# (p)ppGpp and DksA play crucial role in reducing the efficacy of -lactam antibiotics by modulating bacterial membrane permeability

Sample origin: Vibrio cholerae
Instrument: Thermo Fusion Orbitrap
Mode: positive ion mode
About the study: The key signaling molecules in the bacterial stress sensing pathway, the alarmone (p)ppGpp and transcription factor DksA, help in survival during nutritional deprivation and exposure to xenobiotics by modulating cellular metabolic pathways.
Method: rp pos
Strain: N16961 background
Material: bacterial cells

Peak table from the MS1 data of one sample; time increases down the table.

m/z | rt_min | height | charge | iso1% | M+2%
189.1121 | 8.35 | 2.0e4 | - | - | -
203.1278 | 8.35 | 1.9e4 | - | - | -
633.3383 | 8.35 | 1.8e4 | - | - | -
171.1015 | 8.35 | 1.4e4 | - | - | -
171.1492 | 8.38 | 4.0e4 | - | - | -
136.0216 | 8.38 | 2.3e4 | - | - | -
633.3691 | 8.38 | 1.6e4 | - | - | -
205.0858 | 8.38 | 1.6e4 | - | - | -
629.3868 | 8.38 | 1.4e4 | - | - | -
163.0605 | 8.38 | 1.4e4 | - | - | -
231.0992 | 8.38 | 9.2e3 | - | - | -
267.1226 | 8.38 | 7.9e3 | - | - | -
167.0703 | 8.38 | 6.3e3 | - | - | -
227.1254 | 8.41 | 3.9e4 | - | - | -
195.0992 | 8.41 | 2.9e4 | - | - | -
674.8867 | 8.41 | 2.4e4 | - | - | -
652.8737 | 8.41 | 2.3e4 | 2 | 68 | -
209.1173 | 8.41 | 1.7e4 | - | - | -
655.3512 | 8.41 | 1.7e4 | - | - | -
271.1151 | 8.41 | 1.1e4 | - | - | -
181.0711 | 8.41 | 1.0e4 | - | - | -
116.0529 | 8.41 | 7.7e3 | - | - | -
306.2640 | 8.44 | 1.8e4 | - | - | -
677.8974 | 8.44 | 1.4e4 | - | - | -
655.3822 | 8.44 | 1.4e4 | 2 | 78 | -
696.8995 | 8.44 | 1.2e4 | - | - | -
237.1106 | 8.44 | 9.2e3 | - | - | -
151.0753 | 8.44 | 8.3e3 | - | - | -
151.0052 | 8.44 | 6.0e3 | - | - | -
176.9845 | 8.44 | 5.9e3 | - | - | -
229.1411 | 8.47 | 1.3e4 | - | - | -
143.9969 | 8.47 | 8.1e3 | - | - | -
195.1016 | 8.47 | 7.6e3 | - | - | -
219.0276 | 8.47 | 7.5e3 | - | - | -
247.0944 | 8.47 | 7.2e3 | - | - | -
153.0065 | 8.47 | 6.8e3 | - | - | -
180.0512 | 8.50 | 3.1e4 | - | - | -
166.0355 | 8.50 | 1.4e4 | - | - | -
486.9384 | 8.50 | 1.3e4 | 3 | 54 | -
283.1516 | 8.50 | 1.0e4 | - | - | -
288.2251 | 8.50 | 9.7e3 | - | - | -
225.1482 | 8.50 | 8.8e3 | - | - | -
202.0331 | 8.52 | 1.9e4 | - | - | -
181.1223 | 8.52 | 1.8e4 | - | - | -
317.1360 | 8.52 | 1.6e4 | - | - | -
103.9782 | 8.52 | 1.2e4 | - | - | -
121.0165 | 8.52 | 1.0e4 | - | - | -
243.0992 | 8.52 | 9.5e3 | - | - | -
199.1328 | 8.52 | 8.5e3 | - | - | -
256.0792 | 8.52 | 8.3e3 | - | - | -
143.9590 | 8.52 | 6.7e3 | - | - | -
381.1157 | 8.52 | 6.4e3 | - | - | -
141.0659 | 8.52 | 5.0e3 | - | - | -
441.2977 | 8.55 | 3.4e4 | - | - | -
141.0139 | 8.55 | 2.2e4 | - | - | -
405.2460 | 8.55 | 1.7e4 | - | - | -
207.1378 | 8.55 | 8.1e3 | - | - | -
127.9794 | 8.55 | 7.7e3 | - | - | -
151.9746 | 8.55 | 7.1e3 | - | - | -
177.0889 | 8.55 | 6.9e3 | - | - | -
192.0084 | 8.55 | 6.8e3 | - | - | -
142.0349 | 8.55 | 6.4e3 | - | - | -
130.9630 | 8.58 | 2.3e4 | - | - | -
251.1252 | 8.58 | 2.1e4 | - | - | -
140.0319 | 8.58 | 1.5e4 | - | - | -
117.9894 | 8.58 | 1.1e4 | - | - | -
133.9591 | 8.58 | 9.4e3 | - | - | -
273.2061 | 8.58 | 6.6e3 | - | - | -
280.0968 | 8.58 | 6.0e3 | - | - | -
279.1202 | 8.61 | 2.6e4 | - | - | -
175.0754 | 8.61 | 2.2e4 | - | - | -
197.0573 | 8.61 | 2.1e4 | - | - | -
235.0965 | 8.61 | 1.3e4 | - | - | -
215.0678 | 8.61 | 9.1e3 | - | - | -
237.1120 | 8.61 | 7.1e3 | - | - | -
235.1308 | 8.61 | 7.0e3 | - | - | -
181.0496 | 8.61 | 5.6e3 | - | - | -
467.1021 | 8.64 | 2.3e4 | - | - | -
144.1384 | 8.64 | 1.7e4 | - | - | -
275.0890 | 8.64 | 1.4e4 | - | - | -
171.1015 | 8.64 | 9.3e3 | - | - | -
259.0941 | 8.64 | 8.4e3 | - | - | -
117.1023 | 8.64 | 5.9e3 | - | - | -
203.1795 | 8.64 | 5.8e3 | - | - | -
217.1198 | 8.67 | 3.3e4 | - | - | -
213.1480 | 8.67 | 1.8e4 | - | - | -
113.0190 | 8.67 | 9.1e3 | - | - | -
229.1799 | 8.67 | 6.7e3 | - | - | -
226.1590 | 8.67 | 6.6e3 | - | - | -
236.1857 | 8.70 | 3.9e4 | - | - | -
219.0475 | 8.70 | 1.8e4 | - | - | -
136.1050 | 8.70 | 8.7e3 | - | - | -
81.0530 | 8.70 | 8.7e3 | - | - | -
313.1987 | 8.70 | 8.1e3 | - | - | -
173.9615 | 8.70 | 7.4e3 | - | - | -
265.2526 | 8.70 | 6.8e3 | - | - | -
88.9685 | 8.70 | 6.7e3 | - | - | -
227.1274 | 8.70 | 6.1e3 | - | - | -
115.1118 | 8.70 | 5.8e3 | - | - | -
136.0044 | 8.70 | 5.6e3 | - | - | -
295.0854 | 8.73 | 3.5e4 | - | - | -
331.2092 | 8.73 | 1.8e4 | - | - | -
251.1642 | 8.73 | 1.5e4 | - | - | -
123.0034 | 8.73 | 1.4e4 | - | - | -
140.9525 | 8.73 | 1.4e4 | - | - | -
88.9911 | 8.73 | 1.2e4 | - | - | -
167.0227 | 8.73 | 5.9e3 | - | - | -
80.9480 | 8.76 | 2.2e4 | - | - | -
221.1168 | 8.76 | 1.1e4 | - | - | -
109.0649 | 8.76 | 1.1e4 | - | - | -
219.1017 | 8.76 | 8.1e3 | - | - | -
81.0172 | 8.76 | 8.1e3 | - | - | -
223.0960 | 8.76 | 7.0e3 | - | - | -
205.9877 | 8.79 | 3.0e4 | - | - | -
151.0754 | 8.79 | 2.3e4 | - | - | -
207.1591 | 8.79 | 1.9e4 | - | - | -
173.9848 | 8.79 | 1.3e4 | - | - | -
116.0165 | 8.79 | 6.6e3 | - | - | -
241.1799 | 8.79 | 6.3e3 | - | - | -
239.1279 | 8.82 | 4.0e4 | - | - | -
136.9896 | 8.82 | 3.0e4 | - | - | -
183.1372 | 8.82 | 2.7e4 | - | - | -
205.1203 | 8.82 | 2.5e4 | - | - | -
286.1650 | 8.82 | 2.4e4 | - | - | -
120.0198 | 8.82 | 1.1e4 | - | - | -
289.1047 | 8.82 | 1.0e4 | - | - | -
223.1693 | 8.82 | 6.6e3 | - | - | -
207.1016 | 8.82 | 6.3e3 | - | - | -
291.1202 | 8.85 | 2.7e4 | - | - | -
199.0730 | 8.85 | 1.9e4 | - | - | -
263.0890 | 8.85 | 1.2e4 | - | - | -
241.0835 | 8.85 | 9.7e3 | - | - | -
177.0071 | 8.85 | 9.7e3 | - | - | -
359.2106 | 8.85 | 8.5e3 | - | - | -
237.1097 | 8.88 | 3.7e4 | - | - | -
293.1358 | 8.88 | 3.6e4 | - | - | -
294.1701 | 8.88 | 3.5e4 | - | - | -
155.1067 | 8.88 | 3.3e4 | - | - | -
177.0910 | 8.88 | 3.0e4 | - | - | -
214.0897 | 8.88 | 2.9e4 | - | - | -
161.0937 | 8.88 | 2.4e4 | - | - | -
181.1223 | 8.88 | 2.2e4 | - | - | -
215.1279 | 8.88 | 1.9e4 | - | - | -
285.1911 | 8.88 | 1.8e4 | - | - | -
197.0178 | 8.88 | 1.5e4 | - | - | -
82.9450 | 8.88 | 8.0e3 | - | - | -
287.1254 | 8.88 | 7.9e3 | - | - | -
158.0125 | 8.88 | 6.5e3 | - | - | -
177.0886 | 8.91 | 1.7e4 | - | - | -
263.1252 | 8.91 | 1.3e4 | - | - | -
159.9823 | 8.91 | 1.1e4 | - | - | -
329.1572 | 8.91 | 8.2e3 | - | - | -
253.2527 | 8.91 | 6.1e3 | - | - | -
305.2517 | 8.91 | 5.8e3 | - | - | -
401.1596 | 8.94 | 3.6e4 | - | - | -
87.0442 | 8.94 | 2.8e4 | - | - | -
104.9635 | 8.94 | 2.2e4 | - | - | -
149.0961 | 8.94 | 2.0e4 | - | - | -
265.1437 | 8.94 | 1.7e4 | - | - | -
199.1329 | 8.94 | 1.5e4 | - | - | -
225.1484 | 8.94 | 1.3e4 | - | - | -
165.0909 | 8.94 | 1.2e4 | - | - | -
151.0965 | 8.94 | 6.5e3 | - | - | -
214.1802 | 8.97 | 3.1e4 | - | - | -
419.1702 | 8.97 | 2.7e4 | - | - | -
455.1313 | 8.97 | 2.1e4 | - | - | -
217.1199 | 8.97 | 2.0e4 | - | - | -
277.1046 | 8.97 | 1.8e4 | - | - | -
283.1179 | 8.97 | 1.4e4 | - | - | -
253.1438 | 8.97 | 1.4e4 | - | - | -
207.1372 | 8.97 | 1.2e4 | - | - | -
442.3010 | 8.97 | 1.2e4 | - | - | -
163.9876 | 8.97 | 7.6e3 | - | - | -
275.1252 | 9.00 | 2.2e4 | - | - | -
154.9557 | 9.00 | 1.6e4 | - | - | -
243.0992 | 9.00 | 1.4e4 | - | - | -
249.1120 | 9.00 | 1.3e4 | - | - | -
201.1485 | 9.00 | 1.2e4 | - | - | -
305.2687 | 9.00 | 8.2e3 | - | - | -
265.1412 | 9.00 | 7.7e3 | - | - | -
209.1900 | 9.00 | 7.5e3 | - | - | -
138.0550 | 9.00 | 5.5e3 | - | - | -
163.0795 | 9.03 | 3.0e4 | - | - | -
302.1445 | 9.03 | 9.8e3 | - | - | -
225.0886 | 9.03 | 9.7e3 | - | - | -
122.9295 | 9.03 | 9.0e3 | - | - | -
158.9631 | 9.03 | 8.0e3 | - | - | -
128.0707 | 9.03 | 5.8e3 | - | - | -
284.2277 | 9.06 | 3.3e4 | - | - | -
184.0581 | 9.06 | 3.0e4 | - | - | -
307.1158 | 9.06 | 2.2e4 | - | - | -
259.0941 | 9.06 | 1.2e4 | - | - | -
302.1598 | 9.06 | 1.2e4 | - | - | -
112.1203 | 9.06 | 1.2e4 | - | - | -
186.2217 | 9.06 | 1.0e4 | - | - | -
468.1021 | 9.06 | 8.0e3 | - | - | -
193.1224 | 9.09 | 3.8e4 | - | - | -
125.9863 | 9.09 | 1.8e4 | - | - | -
172.9787 | 9.09 | 8.2e3 | - | - | -
133.9617 | 9.09 | 8.0e3 | - | - | -
